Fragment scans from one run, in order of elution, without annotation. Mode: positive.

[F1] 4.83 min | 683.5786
137.0059,5; 201.1091,4; 337.1079,28; 337.2349,15; 338.1064,7; 350.2703,7; 350.7828,6; 353.2837,100; 354.2863,23; 359.2823,33; 359.7833,7; 360.7741,7; 366.1401,9; 367.2657,30; 368.2849,35; 368.7852,21; 369.2774,11; 370.2852,8; 371.7848,4; 391.3068,5; 506.5251,4; 515.4255,15; 515.9349,18; 516.4254,12; 516.9176,9; 523.4078,8; 643.5935,12; 644.5894,7

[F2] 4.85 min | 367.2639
243.0952,3; 365.1369,55; 365.2452,2; 367.2652,100

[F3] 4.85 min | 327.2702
77.0009,17; 81.0593,2; 95.0117,20; 109.0612,2; 111.0384,2; 118.0239,2; 121.0072,2; 125.0931,2; 125.1306,2; 147.0422,2; 147.0804,2; 152.9986,4; 155.0153,2; 157.0660,4; 161.0868,2; 173.0973,3; 229.1698,3; 231.1729,2; 235.1588,2; 257.0306,3; 265.8804,2; 307.2054,5; 309.2733,2; 310.3083,3; 324.2331,2; 325.2210,3; 325.2656,3; 327.2727,100

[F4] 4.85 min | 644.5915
89.0641,4; 121.0160,4; 137.0061,16; 153.0054,7; 153.1101,5; 171.0124,33; 172.0106,4; 189.0758,5; 191.0635,5; 211.1420,5; 271.2693,4; 315.2202,4; 316.7107,6; 335.2168,6; 389.3013,5; 391.3054,69; 391.4619,5; 392.3069,33; 393.3061,11; 407.3012,56; 408.3106,6; 409.3058,7; 416.2626,4; 641.4197,7; 641.5140,7; 641.5740,20; 642.5757,6; 644.5875,100

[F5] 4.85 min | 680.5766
336.2809,6; 337.1050,41; 337.2353,14; 338.1036,7; 353.2462,6; 353.2855,100; 354.2930,12; 356.2304,7; 359.2830,24; 359.7869,27; 360.2750,10; 360.7842,7; 365.1367,63; 365.9916,10; 366.1366,14; 367.2628,35; 368.2845,43; 368.7879,15; 369.2899,13; 369.7969,9; 370.8112,6; 387.2691,9; 515.4223,24; 515.9234,37; 516.4222,18; 516.9236,6; 517.4244,8; 677.4848,6

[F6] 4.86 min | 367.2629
365.1374,57; 367.2643,100

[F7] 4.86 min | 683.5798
214.9814,5; 242.1466,9; 337.1054,26; 337.2350,16; 338.1132,23; 339.2559,6; 350.2803,5; 351.2908,5; 353.2846,100; 354.2843,40; 355.2802,11; 359.2840,10; 359.7830,23; 360.2882,5; 363.3437,7; 365.1419,10; 367.1428,6; 367.2633,33; 368.2863,38; 368.7885,8; 369.2812,6; 515.4207,13; 515.6901,5; 515.9254,23; 516.4214,19; 516.9246,15; 523.4118,12; 643.5861,13

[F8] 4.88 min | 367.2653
365.1375,46; 365.2432,3; 365.2861,3; 367.2643,100

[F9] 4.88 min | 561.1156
110.0990,3; 183.0672,3; 209.1244,4; 218.1244,3; 223.0604,4; 226.0467,6; 250.1634,4; 255.0455,4; 274.8465,5; 277.2137,4; 287.1089,3; 288.8726,2; 307.2548,3; 310.3113,2; 329.1393,6; 337.1124,4; 357.1808,3; 368.2838,3; 373.2531,2; 383.0403,3; 445.2497,3; 524.1188,3; 553.7878,4; 559.1311,35; 559.2338,4; 559.3367,3; 559.4866,5; 561.1106,100

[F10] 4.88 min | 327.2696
77.0004,11; 81.0661,5; 91.0162,2; 95.0122,23; 100.0706,2; 109.0987,4; 135.1118,3; 137.0012,2; 143.0493,3; 151.1271,2; 152.9995,2; 153.0854,3; 159.0819,3; 171.0005,5; 211.1469,3; 215.0185,2; 223.1181,5; 231.1761,3; 239.0900,3; 239.1187,2; 247.2485,3; 262.0872,3; 271.1652,4; 285.1687,3; 307.2107,4; 309.2556,6; 325.2486,5; 327.2695,100

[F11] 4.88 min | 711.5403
212.1390,5; 331.3002,9; 332.3105,4; 337.1057,7; 353.2832,5; 365.1332,8; 365.2457,4; 367.2667,100; 368.2706,24; 369.2780,17; 377.2680,4; 391.3068,5; 397.2421,5; 399.2583,10; 399.3462,4; 401.2252,7; 409.2285,5; 455.3021,13; 524.4148,9; 524.8909,8; 525.4103,10; 525.9001,7; 708.1567,9; 708.4894,4; 709.1415,4; 711.5458,11

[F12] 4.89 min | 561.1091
87.0485,5; 234.0867,4; 249.1169,5; 267.2802,4; 271.8426,5; 277.2116,5; 279.1569,4; 285.1344,4; 302.0492,4; 308.2086,5; 329.1551,4; 333.3170,5; 356.2738,4; 360.2133,5; 386.2602,5; 396.8051,4; 405.1903,4; 415.2543,4; 494.3651,4; 497.1273,3; 499.7421,3; 508.2893,4; 519.0463,3; 519.1738,4; 559.1320,73; 559.2598,4; 559.5325,6; 561.1068,100

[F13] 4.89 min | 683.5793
337.1037,8; 337.2366,6; 338.1314,4; 339.2549,5; 350.2838,7; 350.7688,6; 353.2863,100; 354.2869,22; 356.1216,4; 359.2796,16; 359.7915,11; 360.2723,7; 365.1331,7; 366.1384,12; 367.2625,19; 368.2828,25; 368.7902,15; 369.2777,14; 391.3060,8; 397.2962,5; 515.4235,17; 515.9190,12; 516.4250,11; 516.9113,6; 522.9246,4; 643.5896,7; 646.3969,5; 681.5700,4

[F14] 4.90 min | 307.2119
81.0650,5; 121.0230,6; 137.0072,14; 152.9980,7; 155.0163,8; 171.0093,13; 172.0115,6; 205.1054,6; 223.1223,37; 224.1158,5; 239.1121,41; 240.1119,4; 241.1087,4; 245.2200,4; 258.8605,4; 262.1351,4; 263.2029,6; 265.1251,3; 289.0560,4; 289.1813,4; 289.2846,3; 305.1579,15; 305.2519,17; 307.2108,100

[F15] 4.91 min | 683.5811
337.1057,11; 337.2343,7; 338.2392,6; 350.2805,5; 350.7764,5; 353.2845,100; 354.2874,40; 355.2514,5; 355.2874,10; 359.2806,11; 359.7884,8; 366.1357,4; 367.2642,17; 368.2864,13; 368.7910,18; 369.2852,7; 391.3119,4; 515.4293,13; 515.9291,8; 516.4170,16; 643.5833,8; 645.5907,4

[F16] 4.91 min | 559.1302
131.0845,8; 223.1101,4; 227.1116,5; 237.1098,9; 268.9772,8; 269.2858,6; 277.2113,11; 281.1583,6; 299.0648,13; 304.0174,7; 320.2340,5; 321.0090,6; 322.2359,7; 325.2724,14; 331.1357,5; 331.2972,5; 357.0754,9; 366.0042,7; 388.2482,5; 392.3116,6; 401.3018,5; 464.7938,4; 469.2867,5; 527.1833,8; 559.1300,100

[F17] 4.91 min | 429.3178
80.9426,5; 85.0960,7; 90.9696,6; 145.0480,8; 156.9981,7; 194.9961,4; 197.0065,6; 203.1257,8; 213.0044,7; 216.9234,5; 256.1301,8; 281.0511,6; 315.1834,4; 329.1805,6; 352.1797,6; 353.1843,5; 385.2351,4; 396.7889,8; 399.1958,5; 407.2994,6; 408.2975,7; 409.0629,4; 409.2894,8; 413.2605,9; 414.2872,7; 427.2437,14; 427.3018,13; 429.3187,100

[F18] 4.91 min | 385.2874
113.9581,43; 125.1304,46; 143.0282,59; 144.9989,68; 149.0241,54; 167.0493,51; 192.9771,59; 213.0930,97; 221.1835,70; 234.1536,100; 255.1401,51; 260.1689,54; 307.1080,46; 309.2562,43; 309.2767,49; 327.2819,57; 351.2948,65; 351.7906,76; 357.2187,54; 383.2784,54; 383.3344,81

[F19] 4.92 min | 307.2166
85.0982,7; 109.0956,6; 111.0413,8; 121.0103,14; 125.0896,6; 137.0107,8; 152.9981,16; 154.0060,9; 155.0181,13; 170.9413,8; 171.0127,24; 205.1112,14; 209.0757,8; 219.8700,9; 221.1028,7; 222.1003,5; 223.1186,59; 224.1213,22; 239.0470,10; 239.1118,29; 240.1030,9; 248.8782,7; 289.2011,10; 303.1784,6; 305.1587,31; 305.1924,8; 305.2439,62; 307.2146,100

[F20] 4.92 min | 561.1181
109.0969,9; 139.1049,7; 166.9362,6; 169.1916,7; 198.1516,10; 233.9681,9; 246.0928,8; 253.1377,7; 269.1161,6; 270.9699,7; 305.2409,7; 311.1874,7; 319.2258,5; 329.1925,5; 332.3153,7; 342.1075,7; 355.2801,7; 392.7289,8; 393.1499,9; 394.9804,7; 410.3035,6; 422.1929,5; 506.0824,13; 525.0687,12; 559.1342,100; 559.2863,11; 559.4852,13; 561.1181,71

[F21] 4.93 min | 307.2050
105.0286,9; 137.0128,11; 153.0000,7; 155.0238,25; 170.9842,7; 171.0133,50; 172.0130,7; 172.9887,10; 173.0045,13; 175.1473,12; 193.2015,21; 203.0965,11; 214.9854,8; 221.1039,9; 223.1167,86; 224.1010,14; 239.1151,82; 260.0508,8; 272.1513,8; 284.2053,19; 289.2032,11; 289.2585,7; 290.2062,9; 305.1538,45; 305.2124,11; 305.2463,100; 305.3168,12

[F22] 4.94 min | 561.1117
115.9545,7; 217.0967,6; 249.1538,5; 278.0558,6; 293.1755,9; 348.1799,9; 349.8717,8; 359.7762,11; 385.3082,8; 405.7433,8; 431.1830,5; 497.3939,8; 507.3761,6; 512.8723,6; 519.1769,5; 522.1221,5; 525.8748,5; 545.4355,5; 559.1322,96; 559.2958,7; 559.3396,5; 559.5179,5; 561.1149,100

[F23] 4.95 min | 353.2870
75.0206,4; 95.0111,15; 117.0702,8; 121.0643,6; 131.0843,7; 147.0803,8; 295.2804,5; 313.2919,34; 314.2929,8; 331.3026,100; 332.3065,18; 349.3153,14; 353.2858,15

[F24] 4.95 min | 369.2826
95.0120,5; 355.0685,7; 356.0713,6; 359.2816,6; 367.1366,7; 367.2642,100; 369.2791,47

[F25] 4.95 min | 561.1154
99.1125,6; 166.0870,4; 215.0162,7; 216.0860,5; 299.3005,4; 310.3092,5; 339.2928,4; 377.7791,5; 402.7760,11; 406.2650,7; 413.8733,5; 424.9108,6; 447.1858,7; 450.8585,4; 475.3240,3; 531.0674,6; 555.0116,5; 556.9124,5; 559.0314,6; 559.1302,78; 561.1167,100

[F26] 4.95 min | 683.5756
337.1040,7; 350.2815,5; 353.2846,100; 354.2863,24; 355.2896,9; 359.2824,8; 359.7794,4; 360.7685,5; 365.1354,4; 366.1408,7; 367.2653,12; 368.2849,9; 368.7838,7; 369.2767,11; 391.3023,5; 515.4362,10; 515.9248,4; 516.4299,7; 516.9175,6; 643.5875,7; 644.5999,4

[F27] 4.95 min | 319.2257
161.0965,3; 224.1157,5; 284.6855,7; 317.1225,4; 317.2001,11; 319.2235,100

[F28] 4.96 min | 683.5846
337.1041,6; 350.2774,5; 353.2842,100; 354.2879,24; 355.2751,5; 359.2809,11; 360.2760,5; 367.2663,12; 368.2845,8; 369.2909,6; 391.3085,4; 515.4272,10; 515.9331,7; 516.4172,6; 516.9167,4

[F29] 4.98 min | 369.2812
95.0123,6; 359.2953,9; 367.2642,100; 369.2776,57

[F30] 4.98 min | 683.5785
353.2855,100; 354.2887,25; 355.2781,6; 359.2822,8; 359.7852,5; 360.2829,4; 366.1460,4; 367.2618,7; 368.2873,14; 368.7853,5; 369.2861,6; 515.4239,8; 515.9171,6; 516.4290,7; 643.5876,5

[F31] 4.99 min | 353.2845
75.0193,5; 76.9993,6; 95.0111,5; 117.0709,8; 131.0855,10; 147.0793,7; 313.2917,31; 314.2961,7; 331.3039,100; 332.3070,19; 349.3123,13; 353.2851,17

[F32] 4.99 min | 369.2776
95.0096,5; 285.0088,5; 329.1754,6; 355.0687,6; 356.0788,6; 359.2741,8; 367.2651,100; 369.2792,62

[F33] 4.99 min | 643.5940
121.0152,3; 137.0311,3; 153.0056,9; 155.0204,3; 156.0135,4; 158.9904,2; 171.0136,26; 172.0115,6; 264.2009,3; 266.2786,2; 309.2726,4; 310.2803,3; 325.2520,3; 337.1088,4; 337.2549,2; 389.2930,4; 391.2203,2; 391.3059,40; 392.3067,9; 393.3044,4; 393.3532,2; 407.3031,20; 408.3015,19; 409.2987,4; 626.9903,2; 627.1478,2; 641.5579,4; 643.5897,100

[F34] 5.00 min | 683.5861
337.1113,4; 337.2325,4; 353.2847,100; 354.2883,32; 355.2731,5; 359.2865,7; 367.2637,7; 368.2895,13; 515.9277,12; 516.4232,7; 643.5862,9; 644.5919,5

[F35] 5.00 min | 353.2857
95.0098,6; 117.0689,10; 131.0843,7; 147.0810,6; 295.2780,7; 313.2937,22; 331.3029,100; 332.3068,19; 349.3115,15; 353.2827,14

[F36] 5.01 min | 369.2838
359.2747,8; 367.1423,5; 367.2134,6; 367.2655,100; 369.2786,53

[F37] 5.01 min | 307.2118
95.0117,3; 112.9836,5; 137.0091,14; 152.9884,5; 155.0187,10; 171.0082,10; 173.0075,4; 203.9818,5; 223.0239,4; 223.1151,20; 224.1168,7; 239.1117,39; 240.1115,4; 255.1660,6; 269.1916,4; 289.1897,4; 289.2740,5; 290.2003,4; 305.1568,23; 305.2057,3; 305.2436,49; 305.2896,6; 307.2114,100

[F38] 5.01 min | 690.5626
99.1023,12; 197.0634,11; 215.0652,10; 313.2923,11; 331.3056,49; 332.3017,12; 337.1122,15; 349.2776,15; 355.2799,16; 361.6982,13; 366.2722,11; 366.4409,13; 367.2650,11; 367.7970,18; 368.2573,13; 378.2535,13; 522.9214,13; 523.4117,53; 523.9083,53; 523.9606,16; 524.4089,100; 524.9095,26; 525.4066,36; 525.9105,35; 526.9003,17; 526.9493,12; 545.4422,13; 646.5859,23

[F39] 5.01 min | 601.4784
131.0846,6; 180.9368,7; 181.0990,6; 194.9960,9; 196.9937,6; 197.0144,6; 210.9893,11; 213.0018,9; 214.9879,11; 228.9966,20; 247.0079,13; 268.0857,6; 273.2627,6; 275.8264,6; 281.1078,8; 291.2144,7; 330.2613,7; 342.0024,9; 363.0236,6; 365.1354,12; 435.2829,6; 451.2653,6; 517.3929,7; 560.0529,6; 573.3911,6; 581.5294,8; 599.6401,6; 601.4829,100

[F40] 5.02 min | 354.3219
77.0004,6; 93.0327,4; 95.0101,7; 117.0689,9; 131.0851,12; 147.0811,7; 149.0961,5; 313.2915,35; 314.2948,6; 331.3037,100; 332.3066,25; 333.3025,7; 349.3157,19; 354.3197,63

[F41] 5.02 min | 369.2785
267.0786,5; 285.0064,8; 331.3056,5; 355.0663,13; 356.0769,6; 359.2842,11; 367.2634,100; 369.2785,70

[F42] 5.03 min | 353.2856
75.0216,6; 76.9992,11; 95.0123,14; 99.0585,5; 113.0738,4; 117.0713,16; 127.0890,7; 131.0857,28; 135.0843,5; 145.0999,5; 147.0792,6; 149.0936,7; 245.2274,4; 295.2809,9; 313.2911,51; 314.2921,7; 329.2891,4; 331.3022,100; 332.3072,24; 349.3146,14; 350.3145,4; 351.2481,8; 353.2871,12

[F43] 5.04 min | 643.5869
101.0578,2; 121.0087,10; 136.9764,2; 137.0054,8; 153.0007,8; 154.9966,3; 155.0182,5; 156.0175,2; 171.0105,26; 173.0129,3; 177.1082,3; 185.0693,2; 309.2717,3; 312.2523,2; 331.2752,2; 339.6754,2; 391.3065,34; 392.3076,13; 393.2857,6; 393.3213,3; 394.3138,2; 407.3018,28; 408.3031,5; 409.2934,2; 410.3140,2; 640.5632,2; 641.5717,9; 643.5875,100

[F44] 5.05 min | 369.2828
99.0555,4; 113.0739,4; 129.0508,4; 241.1299,6; 268.0065,4; 285.0073,10; 329.2881,6; 331.3051,7; 351.1685,5; 355.0763,7; 356.0826,4; 359.2832,7; 363.9727,4; 367.1414,11; 367.2645,100; 369.2814,77

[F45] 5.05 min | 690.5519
147.0087,17; 157.0804,10; 238.9390,9; 239.1289,14; 313.3114,10; 331.2507,9; 331.3044,33; 337.1075,16; 355.2847,9; 357.2798,9; 358.2766,19; 361.2211,12; 365.9423,10; 366.7784,9; 367.2726,30; 374.2940,9; 402.2392,18; 514.4088,9; 522.9109,26; 523.4124,42; 523.9103,49; 524.4116,75; 524.9112,63; 525.4007,100; 526.4090,14; 526.9101,11; 545.4362,10; 688.6431,9

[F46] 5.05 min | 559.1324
224.0690,4; 225.9792,6; 231.0505,5; 232.1026,6; 287.1158,8; 301.1109,6; 327.1810,5; 327.2725,4; 341.1700,6; 352.2878,5; 355.0617,5; 356.0721,5; 358.0095,4; 365.2386,5; 368.1650,4; 369.2323,5; 373.0739,5; 377.9672,7; 389.1561,6; 397.3000,5; 407.2023,6; 468.1023,5; 500.5356,5; 501.8247,6; 556.4101,5; 557.2792,6; 557.3184,9; 559.1308,100

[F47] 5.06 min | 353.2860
75.0208,11; 76.9993,10; 95.0112,10; 117.0683,11; 131.0862,18; 145.0994,7; 147.0802,10; 295.2819,7; 313.2928,37; 331.3028,100; 332.3056,23; 349.3127,19; 350.3178,5; 351.2523,9; 353.2843,18

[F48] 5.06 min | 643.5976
98.1009,2; 133.0863,2; 137.0050,8; 138.0012,2; 152.9999,9; 153.9931,2; 155.0185,3; 171.0117,22; 172.0129,3; 173.0080,4; 280.1193,2; 309.2796,3; 365.1425,2; 389.2831,4; 390.2835,3; 391.3049,30; 392.2816,2; 392.3190,9; 393.2943,3; 395.8341,2; 407.2983,21; 408.3026,12; 409.3041,5; 475.1923,2; 640.5745,3; 641.3181,2; 641.5620,7; 643.5887,100

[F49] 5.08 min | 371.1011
91.0507,6; 101.0429,6; 125.0596,6; 147.0686,5; 167.0568,9; 223.0629,6; 225.0355,5; 227.0258,5; 261.2160,5; 266.9962,20; 268.9741,15; 278.9763,5; 285.0111,45; 286.0087,10; 287.0031,20; 299.0597,26; 301.0675,5; 331.3007,18; 353.2725,5; 355.0691,100; 355.1224,6; 356.0653,13; 357.0697,14; 358.0822,6; 368.7869,8; 368.8153,5; 369.2025,7; 369.2762,97

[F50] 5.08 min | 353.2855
76.9994,4; 95.0094,7; 99.0552,6; 113.0750,4; 117.0694,13; 131.0880,13; 135.0811,4; 147.0818,11; 285.0067,4; 295.2783,5; 313.2918,32; 314.2946,10; 331.3023,100; 332.3092,19; 349.3118,13; 350.3181,7; 351.2520,16; 353.2841,15

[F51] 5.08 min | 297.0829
125.0619,8; 154.9910,6; 190.9982,6; 195.9805,5; 205.0149,10; 206.9531,4; 223.0232,5; 225.0436,24; 227.0326,12; 251.2350,7; 251.9103,8; 253.2120,6; 256.2719,5; 259.9665,5; 264.9999,9; 266.0729,7; 266.9972,23; 269.0028,8; 278.1455,7; 279.2231,9; 281.0494,43; 281.1068,5; 281.2448,4; 282.0479,16; 283.0304,100; 284.0297,28; 285.0428,6; 297.0820,12

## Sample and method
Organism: Homo sapiens
Acquired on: maXis
Run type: standard
Project: DrugMetabolism
